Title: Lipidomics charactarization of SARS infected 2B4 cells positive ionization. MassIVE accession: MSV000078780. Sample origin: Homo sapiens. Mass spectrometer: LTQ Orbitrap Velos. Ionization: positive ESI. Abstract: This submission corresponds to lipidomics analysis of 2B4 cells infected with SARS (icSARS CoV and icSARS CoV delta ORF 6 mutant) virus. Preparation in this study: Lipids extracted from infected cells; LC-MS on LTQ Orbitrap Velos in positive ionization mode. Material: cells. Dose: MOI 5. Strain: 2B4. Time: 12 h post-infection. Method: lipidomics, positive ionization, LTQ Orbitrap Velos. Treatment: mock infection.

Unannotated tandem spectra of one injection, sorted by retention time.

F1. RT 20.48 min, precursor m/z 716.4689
MAJOR (above 10% of base peak): 531.194, 569.308, 587.263, 643.259
MINOR (below 10%): 365.201, 475.136, 513.344, 625.450, 681.428, 698.435, 699.479

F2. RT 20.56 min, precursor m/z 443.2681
MAJOR (above 10% of base peak): 387.182, 388.171, 425.279
MINOR (below 10%): 270.233, 288.238, 316.204, 317.200, 331.128, 368.224, 369.187, 386.193, 407.327, 424.278, 426.189

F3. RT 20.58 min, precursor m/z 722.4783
MAJOR (above 10% of base peak): 177.030, 662.475, 705.480
MINOR (below 10%): 221.093, 291.250, 309.114, 335.289, 579.299, 661.586, 687.407, 704.422, 706.108

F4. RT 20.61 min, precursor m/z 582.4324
MAJOR (above 10% of base peak): 281.125, 397.351, 496.404, 526.203, 564.360
MINOR (below 10%): 195.069, 321.166, 322.148, 323.177, 399.219, 400.240, 477.324, 497.382, 565.368

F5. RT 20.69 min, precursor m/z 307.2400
MAJOR (above 10% of base peak): 145.100, 195.116, 201.163, 251.045, 251.178, 307.240
MINOR (below 10%): 119.085, 209.131, 249.162, 251.117, 305.226

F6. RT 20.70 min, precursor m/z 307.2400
MAJOR (above 10% of base peak): 145.076, 195.075, 201.150, 251.058
MINOR (below 10%): 249.129, 289.197, 290.226

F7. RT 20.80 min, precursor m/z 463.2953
MAJOR (above 10% of base peak): 389.187, 407.191, 445.247
MINOR (below 10%): 333.147, 351.143, 389.818, 407.819, 463.298

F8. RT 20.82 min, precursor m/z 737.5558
MAJOR (above 10% of base peak): 263.271, 471.256, 527.427, 555.435, 607.239, 625.343, 639.578, 677.425, 681.300, 701.474, 702.566, 707.431, 719.476, 720.502

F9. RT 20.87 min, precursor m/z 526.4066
MAJOR (above 10% of base peak): 211.042, 267.087, 344.152, 508.362, 509.362, 526.409
MINOR (below 10%): 183.999, 212.026, 326.169, 345.138, 385.255, 470.268, 478.380, 482.357

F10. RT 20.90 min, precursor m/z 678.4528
MAJOR (above 10% of base peak): 177.032, 184.013, 661.437
MINOR (below 10%): 221.142, 291.182, 309.105, 335.218, 618.490, 660.406, 678.459

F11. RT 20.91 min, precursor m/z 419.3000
MAJOR (above 10% of base peak): 203.097, 204.117, 259.158, 260.155, 363.148
MINOR (below 10%): 147.019, 148.029, 269.205, 346.167, 356.260, 401.203

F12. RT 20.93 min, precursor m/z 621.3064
MAJOR (above 10% of base peak): 565.240, 566.265, 621.298
MINOR (below 10%): 603.443

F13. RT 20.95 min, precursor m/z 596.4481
MAJOR (above 10% of base peak): 281.098, 337.172
MINOR (below 10%): 140.997, 304.246, 338.194

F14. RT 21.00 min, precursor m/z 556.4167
MAJOR (above 10% of base peak): 195.065, 270.222, 297.121, 304.247, 360.243, 374.187, 415.245, 538.311, 539.349, 556.421
MINOR (below 10%): 241.064, 361.232, 430.316, 500.312

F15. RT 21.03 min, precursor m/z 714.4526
MAJOR (above 10% of base peak): 184.020, 573.515, 585.310, 623.358, 641.320, 679.411, 696.417, 697.384
MINOR (below 10%): 272.242, 282.235, 300.244, 655.559, 658.405, 705.318

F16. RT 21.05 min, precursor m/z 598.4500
MAJOR (above 10% of base peak): 281.086, 282.087, 283.119, 337.164, 338.156, 339.175, 371.185, 580.338, 581.451, 598.451
MINOR (below 10%): 140.974, 340.212, 542.318, 543.247

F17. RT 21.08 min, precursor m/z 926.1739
MAJOR (above 10% of base peak): 552.104, 570.109, 909.104
MINOR (below 10%): 339.960, 524.130, 552.730, 665.542

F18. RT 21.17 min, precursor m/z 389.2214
MAJOR (above 10% of base peak): 129.098, 298.304, 315.167, 332.252, 333.159, 370.267, 371.224
MINOR (below 10%): 270.197, 288.281, 314.222, 343.179, 353.214, 361.238, 372.217

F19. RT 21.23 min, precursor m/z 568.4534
MAJOR (above 10% of base peak): 225.044, 281.107, 358.191, 550.422, 551.422, 568.447
MINOR (below 10%): 134.992, 162.970, 181.013, 298.228, 309.174, 342.187, 386.233, 434.365

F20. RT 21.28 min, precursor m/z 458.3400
MAJOR (above 10% of base peak): 115.038, 121.064, 133.085, 165.090, 171.101, 199.132, 215.126, 270.278, 288.288, 298.309, 315.178, 402.225, 422.276, 458.337

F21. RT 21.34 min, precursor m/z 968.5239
MAJOR (above 10% of base peak): 573.401, 703.355, 817.462, 857.464, 950.504, 951.529
MINOR (below 10%): 289.230, 419.230, 493.314, 759.431, 835.547, 853.395, 922.422, 933.639

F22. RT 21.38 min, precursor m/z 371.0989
MAJOR (above 10% of base peak): 315.124, 355.021
MINOR (below 10%): 313.147, 353.216

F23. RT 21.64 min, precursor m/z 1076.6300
MAJOR (above 10% of base peak): 550.398, 551.414, 834.488, 835.477
MINOR (below 10%): 265.163, 266.179, 511.456, 546.424, 549.353, 833.433, 1058.083, 1059.192, 1059.798

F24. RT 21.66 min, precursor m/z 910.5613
MAJOR (above 10% of base peak): 509.222, 650.592, 725.412, 763.388, 781.376, 819.435, 837.436, 875.545
MINOR (below 10%): 283.044, 321.196, 649.664, 707.395, 892.590, 893.481

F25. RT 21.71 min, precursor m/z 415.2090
MAJOR (above 10% of base peak): 119.051, 295.088
MINOR (below 10%): 91.057, 126.970, 133.027, 247.062, 270.261, 277.070, 279.127, 359.200, 397.287

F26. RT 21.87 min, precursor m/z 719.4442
MAJOR (above 10% of base peak): 488.210, 516.204, 534.188, 544.263, 600.351
MINOR (below 10%): 366.185, 368.128, 478.084, 544.902, 572.282, 590.264, 638.407, 656.387

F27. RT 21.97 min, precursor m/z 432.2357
MAJOR (above 10% of base peak): 147.061, 171.040, 172.073, 273.147, 315.247, 320.853, 329.189, 330.304, 361.182, 376.307, 385.288, 413.394, 414.213, 415.177

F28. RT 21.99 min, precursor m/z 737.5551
MAJOR (above 10% of base peak): 184.056, 263.222, 555.388, 639.569, 677.472, 678.329, 679.479, 691.539, 701.323, 702.383, 707.251, 719.436, 720.383, 728.582

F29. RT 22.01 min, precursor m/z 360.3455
MAJOR (above 10% of base peak): 122.102, 304.262, 312.297, 342.285, 343.198
MINOR (below 10%): 233.197, 234.207, 248.184, 255.180, 270.188, 275.269, 298.360, 305.173, 324.343

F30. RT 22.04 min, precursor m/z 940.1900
MAJOR (above 10% of base peak): 163.147, 181.158, 340.003
MINOR (below 10%): 95.085, 97.101, 107.085, 121.100, 173.131

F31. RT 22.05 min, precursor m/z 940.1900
MAJOR (above 10% of base peak): 566.147, 584.139, 923.079
MINOR (below 10%): 339.931, 538.197

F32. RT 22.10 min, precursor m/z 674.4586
MAJOR (above 10% of base peak): 184.072, 251.127, 267.121, 307.189, 323.183, 415.173, 433.181
MINOR (below 10%): 165.054, 215.089, 221.115, 471.237, 527.297, 596.929, 657.898

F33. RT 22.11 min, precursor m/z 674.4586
MAJOR (above 10% of base peak): 489.212, 545.248, 601.273, 657.340
MINOR (below 10%): 184.054, 433.140, 527.339, 583.304, 639.290, 644.976, 656.264

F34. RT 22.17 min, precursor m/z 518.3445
MAJOR (above 10% of base peak): 262.177, 389.232, 429.284, 435.281, 445.221, 459.223, 461.245, 462.242, 472.241, 483.312, 499.447, 500.389, 501.285
MINOR (below 10%): 399.305

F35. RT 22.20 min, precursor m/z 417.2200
MAJOR (above 10% of base peak): 129.027, 361.103, 389.183, 399.212
MINOR (below 10%): 130.008, 297.089, 305.035, 311.100, 323.113, 347.068, 361.719, 375.130, 389.813, 417.222

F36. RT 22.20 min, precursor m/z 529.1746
MAJOR (above 10% of base peak): 95.085, 133.084, 137.132, 155.142, 270.277, 273.149, 300.909, 329.209, 332.312, 340.003, 401.221, 413.267, 417.213, 473.279

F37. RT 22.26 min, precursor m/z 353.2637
MAJOR (above 10% of base peak): 271.090, 297.140, 309.200, 325.212, 335.259, 336.263
MINOR (below 10%): 175.122, 215.098, 241.089, 269.125, 279.212, 307.281, 311.194, 317.256

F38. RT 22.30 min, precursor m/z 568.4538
MAJOR (above 10% of base peak): 195.089, 281.134, 358.214, 550.430
MINOR (below 10%): 149.047, 225.074, 309.169, 310.171, 340.191, 520.429, 524.446, 551.416

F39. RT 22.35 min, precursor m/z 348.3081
MAJOR (above 10% of base peak): 90.063, 151.096, 256.260, 330.314, 348.309
MINOR (below 10%): 93.891, 133.085, 187.059, 218.245, 226.220, 236.048, 238.011, 281.321, 292.080

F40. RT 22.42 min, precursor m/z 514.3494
MAJOR (above 10% of base peak): 270.247, 441.245, 496.448, 497.302
MINOR (below 10%): 271.291, 288.298, 385.157, 399.331, 443.370, 444.322, 458.280, 469.279, 495.418, 505.657

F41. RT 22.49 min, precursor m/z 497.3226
MAJOR (above 10% of base peak): 367.200, 441.209, 451.258, 479.304, 480.285
MINOR (below 10%): 183.998, 342.216, 381.180, 395.355, 423.331, 442.262, 459.222, 461.152, 478.337

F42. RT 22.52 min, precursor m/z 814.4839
MAJOR (above 10% of base peak): 549.288, 573.311, 629.557, 796.656, 797.508
MINOR (below 10%): 289.115, 493.318, 627.574, 628.576, 673.552, 699.306, 754.600, 778.497, 779.561

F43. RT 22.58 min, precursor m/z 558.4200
MAJOR (above 10% of base peak): 297.123, 298.113, 299.114, 417.245, 540.357, 558.418
MINOR (below 10%): 241.053, 242.057, 305.248, 485.336, 502.346, 515.273, 541.325, 549.631

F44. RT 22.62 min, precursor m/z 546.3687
MAJOR (above 10% of base peak): 249.022, 528.391, 529.365
MINOR (below 10%): 177.024, 403.155, 487.320, 490.323, 510.456, 511.288, 518.293

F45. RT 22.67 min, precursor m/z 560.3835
MAJOR (above 10% of base peak): 343.196, 417.187, 501.332, 504.281, 542.364, 543.390
MINOR (below 10%): 299.189, 316.336, 419.360, 445.334, 446.404, 489.401, 490.467, 525.377

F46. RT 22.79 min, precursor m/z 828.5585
MAJOR (above 10% of base peak): 505.236, 628.548, 629.550, 643.460, 681.410, 699.365, 737.474, 755.356, 793.517, 810.541, 811.482
MINOR (below 10%): 533.343, 627.543, 741.470

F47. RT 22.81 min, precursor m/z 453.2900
MAJOR (above 10% of base peak): 352.191, 353.192, 382.201, 383.215, 397.240, 411.158, 415.307, 416.299, 417.284, 423.285, 434.299, 435.304, 436.312, 453.283

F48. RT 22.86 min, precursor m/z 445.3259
MAJOR (above 10% of base peak): 345.222, 389.203, 415.293, 427.285
MINOR (below 10%): 288.259, 333.040, 346.198, 429.073

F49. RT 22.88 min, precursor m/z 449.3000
MAJOR (above 10% of base peak): 239.081, 393.211, 421.300, 431.327, 449.300
MINOR (below 10%): 133.014, 299.264, 337.152, 343.332, 392.243, 407.287, 413.312, 419.263, 432.297

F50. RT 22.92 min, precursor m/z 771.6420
MAJOR (above 10% of base peak): 673.535, 753.505, 754.552
MINOR (below 10%): 184.033, 407.272, 408.292, 586.496, 630.509, 680.492, 698.481, 715.509, 735.424, 736.501, 755.549

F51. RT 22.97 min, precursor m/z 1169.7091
MAJOR (above 10% of base peak): 536.525, 698.600, 860.648, 1151.796, 1152.774
MINOR (below 10%): 303.358, 716.690, 737.590, 878.674, 906.616, 1082.716, 1088.543, 1133.839, 1134.966

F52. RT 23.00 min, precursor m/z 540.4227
MAJOR (above 10% of base peak): 167.058, 195.066, 270.238, 281.123, 288.236, 304.222, 358.174, 484.339, 522.400, 523.363, 540.415
MINOR (below 10%): 286.238, 345.238, 496.399

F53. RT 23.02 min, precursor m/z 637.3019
MAJOR (above 10% of base peak): 581.228, 582.216, 629.049
MINOR (below 10%): 502.993, 525.148, 607.146

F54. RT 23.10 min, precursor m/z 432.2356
MAJOR (above 10% of base peak): 171.105, 172.100, 342.013, 342.993, 344.002, 361.178, 375.174, 376.246, 386.308, 413.418, 414.286, 415.198
MINOR (below 10%): 320.909, 345.060

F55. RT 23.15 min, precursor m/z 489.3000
MAJOR (above 10% of base peak): 400.940, 415.270, 433.218, 451.282, 453.278, 471.285
MINOR (below 10%): 377.157, 402.012, 416.305, 419.200, 429.192, 443.269, 446.292, 472.288

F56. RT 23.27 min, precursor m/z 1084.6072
MAJOR (above 10% of base peak): 289.125, 535.372, 779.455, 819.511, 857.514, 1066.797, 1067.673
MINOR (below 10%): 741.388, 757.370, 777.534, 909.485, 951.545, 969.603, 1028.550

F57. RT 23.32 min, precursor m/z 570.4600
MAJOR (above 10% of base peak): 195.030, 196.037, 197.062, 281.093, 282.117, 283.114, 358.186, 359.176, 360.176, 514.262, 522.406, 552.374, 553.399
MINOR (below 10%): 526.398

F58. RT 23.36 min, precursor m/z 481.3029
MAJOR (above 10% of base peak): 381.186, 425.247, 445.313, 451.284, 463.305
MINOR (below 10%): 340.319, 369.155, 382.286, 383.258, 407.341, 435.339, 464.282

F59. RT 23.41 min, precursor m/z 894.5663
MAJOR (above 10% of base peak): 653.270, 691.345, 708.703, 709.333, 747.409, 765.333
MINOR (below 10%): 543.265, 597.232, 599.365, 635.314, 710.019, 803.489, 821.402, 859.559

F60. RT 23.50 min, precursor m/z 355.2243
MAJOR (above 10% of base peak): 239.173, 266.886, 299.134, 327.215, 337.230
MINOR (below 10%): 271.168, 297.202, 298.141, 299.739, 309.269, 311.149, 319.208, 338.280, 340.132

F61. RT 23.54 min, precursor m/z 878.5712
MAJOR (above 10% of base peak): 527.274, 637.251, 693.287, 731.391, 748.778, 749.392, 787.487, 805.337, 843.542
MINOR (below 10%): 583.366, 675.327, 750.037, 860.581, 861.497

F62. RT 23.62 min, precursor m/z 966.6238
MAJOR (above 10% of base peak): 819.479, 837.460, 875.531, 893.532, 931.625, 949.579
MINOR (below 10%): 599.399, 671.361, 857.723, 948.702

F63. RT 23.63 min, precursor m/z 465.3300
MAJOR (above 10% of base peak): 409.255, 448.291, 465.326
MINOR (below 10%): 177.025, 178.025, 259.118, 353.263, 408.220, 410.283, 447.380

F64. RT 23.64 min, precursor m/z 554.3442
MAJOR (above 10% of base peak): 211.030, 295.139, 344.150, 536.331, 537.310
MINOR (below 10%): 267.114, 270.216, 304.248, 326.220, 372.181, 413.242, 439.222, 498.296, 510.386

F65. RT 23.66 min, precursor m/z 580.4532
MAJOR (above 10% of base peak): 265.091, 321.163, 524.386
MINOR (below 10%): 221.049, 237.100, 256.203, 270.228, 286.265, 304.220, 342.156, 398.221, 506.371, 525.175, 562.388

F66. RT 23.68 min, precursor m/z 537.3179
MAJOR (above 10% of base peak): 191.009, 269.005, 270.102, 277.130, 289.104, 439.186, 504.078, 518.493, 519.351, 520.189
MINOR (below 10%): 209.034, 282.057, 481.329, 520.994

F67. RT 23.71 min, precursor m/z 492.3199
MAJOR (above 10% of base peak): 338.316, 474.303, 475.255
MINOR (below 10%): 320.303, 435.266, 436.204, 449.297, 456.278

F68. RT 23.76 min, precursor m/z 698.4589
MAJOR (above 10% of base peak): 518.490, 536.508, 607.344, 625.333, 680.564, 681.434
MINOR (below 10%): 284.285, 520.528, 564.450, 569.293, 600.518, 638.457, 663.444, 668.405

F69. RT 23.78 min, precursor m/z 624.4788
MAJOR (above 10% of base peak): 281.090, 337.173, 414.231, 624.485
MINOR (below 10%): 140.971, 237.068, 293.131, 314.269, 332.290, 338.184, 339.272, 340.223, 568.352, 606.407

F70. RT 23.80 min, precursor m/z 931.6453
MAJOR (above 10% of base peak): 286.893, 466.292, 655.422, 671.477, 713.405, 875.584, 913.489
MINOR (below 10%): 219.201, 448.348, 599.368, 649.612, 657.389, 896.669, 914.500

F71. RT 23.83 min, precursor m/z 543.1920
MAJOR (above 10% of base peak): 487.260, 524.390, 525.488, 526.185
MINOR (below 10%): 169.078, 221.039, 283.134, 288.248, 339.945, 481.321, 482.284, 486.294, 507.307, 508.350

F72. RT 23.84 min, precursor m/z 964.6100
MAJOR (above 10% of base peak): 723.296, 835.467, 891.548, 929.637, 946.626, 947.595
MINOR (below 10%): 259.122, 671.487, 705.369, 779.414, 817.516, 873.508, 908.559, 928.576

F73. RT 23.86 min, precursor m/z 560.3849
MAJOR (above 10% of base peak): 417.243, 419.279, 504.306, 524.294, 525.192, 542.351, 543.341
MINOR (below 10%): 177.097, 284.238, 316.392, 364.220, 471.324, 491.289, 514.376

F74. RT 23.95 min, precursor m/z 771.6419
MAJOR (above 10% of base peak): 184.059, 408.354, 431.232, 432.231, 433.193, 459.314, 460.292, 461.189, 599.496, 630.593, 637.498, 673.542, 753.457, 754.497

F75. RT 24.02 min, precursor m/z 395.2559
MAJOR (above 10% of base peak): 177.023, 283.125, 339.162, 377.239
MINOR (below 10%): 219.127, 231.026, 255.096, 311.292, 349.223, 351.219, 353.250, 359.277, 367.299, 378.172

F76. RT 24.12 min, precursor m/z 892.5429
MAJOR (above 10% of base peak): 527.320, 545.291, 601.301, 651.230, 689.367, 707.330, 745.419, 763.430, 801.470, 819.409, 832.633, 857.609, 874.562, 875.605

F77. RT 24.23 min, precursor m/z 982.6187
MAJOR (above 10% of base peak): 771.468, 779.518, 797.449, 835.476, 853.496, 891.571, 909.562, 947.585, 964.634, 965.697
MINOR (below 10%): 671.476, 723.418, 741.390, 763.525

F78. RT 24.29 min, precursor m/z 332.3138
MAJOR (above 10% of base peak): 122.031, 284.277, 313.272, 314.280, 315.185
MINOR (below 10%): 74.057, 86.119, 261.164, 270.254, 275.154, 276.143, 285.146, 296.243, 297.219

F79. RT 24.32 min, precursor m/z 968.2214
MAJOR (above 10% of base peak): 594.176, 595.170, 613.156, 952.063
MINOR (below 10%): 339.929, 340.968, 595.948, 612.118

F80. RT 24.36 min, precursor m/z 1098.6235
MAJOR (above 10% of base peak): 289.104, 549.297, 573.319, 833.438, 857.430, 1081.673
MINOR (below 10%): 609.345, 741.484, 759.437, 777.394, 793.492, 909.469, 965.469, 983.579

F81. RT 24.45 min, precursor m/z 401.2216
MAJOR (above 10% of base peak): 345.141, 401.218
MINOR (below 10%): 383.264

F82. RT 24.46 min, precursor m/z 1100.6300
MAJOR (above 10% of base peak): 289.124, 549.293, 550.326, 551.341, 833.517, 834.476, 835.487, 858.456, 859.569, 985.625, 1083.662
MINOR (below 10%): 574.439, 795.464, 911.489

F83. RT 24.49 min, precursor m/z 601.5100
MAJOR (above 10% of base peak): 313.254, 314.245, 315.247
MINOR (below 10%): 203.123, 204.126, 269.185, 270.194, 271.195, 344.232, 368.277, 545.282, 583.406

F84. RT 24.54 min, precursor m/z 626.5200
MAJOR (above 10% of base peak): 339.260, 340.281, 626.518
MINOR (below 10%): 171.074, 203.126, 239.145, 269.184, 270.195, 313.232, 314.243, 337.188, 338.208, 369.250, 370.250

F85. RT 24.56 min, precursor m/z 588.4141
MAJOR (above 10% of base peak): 132.048, 532.263, 570.399, 571.356
MINOR (below 10%): 132.845, 270.220, 320.205, 392.302, 476.262, 514.249, 544.513, 552.356, 553.353, 579.518

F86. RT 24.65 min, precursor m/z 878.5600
MAJOR (above 10% of base peak): 184.002, 286.932, 510.361, 594.497, 621.445, 693.526, 731.398, 748.773, 749.482, 842.733, 843.599, 850.660, 860.565, 861.542

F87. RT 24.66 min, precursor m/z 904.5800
MAJOR (above 10% of base peak): 286.929, 844.719, 868.626, 886.586, 887.738, 904.580
MINOR (below 10%): 288.009, 626.669, 640.613, 644.609, 648.408, 858.514, 872.564, 875.606

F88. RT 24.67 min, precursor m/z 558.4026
MAJOR (above 10% of base peak): 270.199, 271.121, 288.217, 298.184, 299.130, 304.202, 417.268, 469.327, 485.424, 502.290, 522.330, 540.397, 541.338, 549.488

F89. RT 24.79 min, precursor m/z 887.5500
MAJOR (above 10% of base peak): 625.529, 626.536, 627.558, 869.607
MINOR (below 10%): 283.042, 369.368, 370.292, 628.255, 831.533, 851.649, 870.602

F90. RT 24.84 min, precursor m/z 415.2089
MAJOR (above 10% of base peak): 119.033, 295.092, 397.283
MINOR (below 10%): 91.045, 126.993, 133.014, 151.006, 247.075, 277.073, 279.106, 359.220

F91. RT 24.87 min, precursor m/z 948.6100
MAJOR (above 10% of base peak): 707.340, 763.437, 819.427, 930.578, 931.694
MINOR (below 10%): 341.320, 385.319, 397.253, 679.420, 688.535, 801.490, 875.597, 913.593, 932.794
